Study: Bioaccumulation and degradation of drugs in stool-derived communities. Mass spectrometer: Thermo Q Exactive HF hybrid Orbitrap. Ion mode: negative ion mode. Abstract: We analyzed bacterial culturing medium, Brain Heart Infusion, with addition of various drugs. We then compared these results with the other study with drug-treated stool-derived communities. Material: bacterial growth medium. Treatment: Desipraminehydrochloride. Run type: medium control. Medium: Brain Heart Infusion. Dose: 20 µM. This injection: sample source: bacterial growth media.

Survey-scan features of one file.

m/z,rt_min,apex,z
716.691,2.32,3.2e5,-
337.152,2.32,2.8e5,-
375.060,2.32,2.4e5,-
153.032,2.32,2.0e5,-
454.777,2.32,1.9e5,-
245.093,2.32,1.6e5,-
372.813,2.32,1.5e5,-
211.082,2.32,1.5e5,-
800.652,2.32,1.4e5,-
300.135,2.32,1.4e5,-
464.805,2.32,1.4e6,1
291.099,2.32,1.0e6,1
548.767,2.32,9.1e5,-
247.112,2.32,6.8e5,-
381.972,2.32,6.4e5,-
425.204,2.32,5.2e5,-
632.729,2.32,5.0e5,-
550.765,2.32,4.9e5,-
465.933,2.32,3.9e5,-
634.726,2.32,3.1e5,-
549.894,2.32,2.9e5,-
633.856,2.32,2.5e5,-
279.084,2.32,1.7e5,-
345.086,2.32,1.6e5,-
718.688,2.32,1.6e5,-
383.970,2.32,1.4e5,-
299.138,2.33,8.3e5,-
197.066,2.33,6.5e5,-
200.067,2.33,5.4e5,-
224.115,2.33,3.4e5,-
170.057,2.33,3.2e5,-
176.092,2.33,2.4e5,-
262.128,2.33,2.3e5,-
439.220,2.33,2.2e5,-
131.084,2.33,1.8e5,-
282.156,2.33,1.5e5,-
538.738,2.33,1.4e5,-
540.736,2.33,1.3e5,-
243.062,2.34,6.1e5,-
429.218,2.34,5.8e5,1
370.815,2.34,3.1e5,-
468.148,2.34,2.6e5,-
389.194,2.34,2.5e5,-
312.095,2.34,1.3e5,-
318.157,2.34,1.1e6,-
310.151,2.34,7.9e5,1
332.165,2.34,5.5e5,-
364.163,2.34,3.8e5,-
196.947,2.34,2.0e5,-
141.066,2.34,1.3e5,-
311.102,2.35,1.1e6,1
293.151,2.35,7.7e5,-
287.173,2.35,5.5e5,-
333.178,2.35,5.3e5,-
228.088,2.35,1.5e5,-
395.063,2.35,1.4e5,-
479.024,2.35,1.3e5,-
237.099,2.36,2.8e5,-
301.073,2.36,1.5e5,-
498.203,2.36,1.4e5,-
560.276,2.36,6.4e5,-
357.215,2.36,5.8e5,1
185.045,2.36,4.9e5,-
210.124,2.36,3.9e5,-
263.117,2.36,2.6e5,-
228.137,2.36,2.3e5,-
455.288,2.36,2.1e5,-
232.119,2.36,1.9e5,-
629.330,2.36,1.6e5,-
260.071,2.36,1.4e5,-
428.251,2.36,1.3e5,-
586.336,2.36,1.3e5,-
265.989,2.37,1.1e6,-
361.107,2.37,7.4e5,1
336.170,2.37,7.2e5,-
360.131,2.37,6.6e5,-
210.088,2.37,6.2e5,-
229.083,2.37,6.1e5,-
480.257,2.37,5.8e5,1
448.230,2.37,5.4e5,-
364.188,2.37,5.2e5,1
406.105,2.37,5.2e5,1
377.194,2.37,4.8e5,-
491.194,2.37,4.5e5,1
362.176,2.37,3.8e5,-
267.986,2.37,3.6e5,-
172.061,2.37,3.5e5,-
385.246,2.37,2.7e5,-
194.012,2.37,2.4e5,-
94.994,2.37,2.2e5,-
240.099,2.37,2.2e5,-
229.050,2.37,2.0e5,-
147.066,2.37,1.8e5,-
279.099,2.37,1.8e5,-
424.122,2.37,1.8e5,-
346.162,2.37,1.8e5,-
415.256,2.37,1.8e5,-
338.167,2.37,1.8e5,-
576.283,2.37,1.8e5,-
218.103,2.37,1.8e5,-
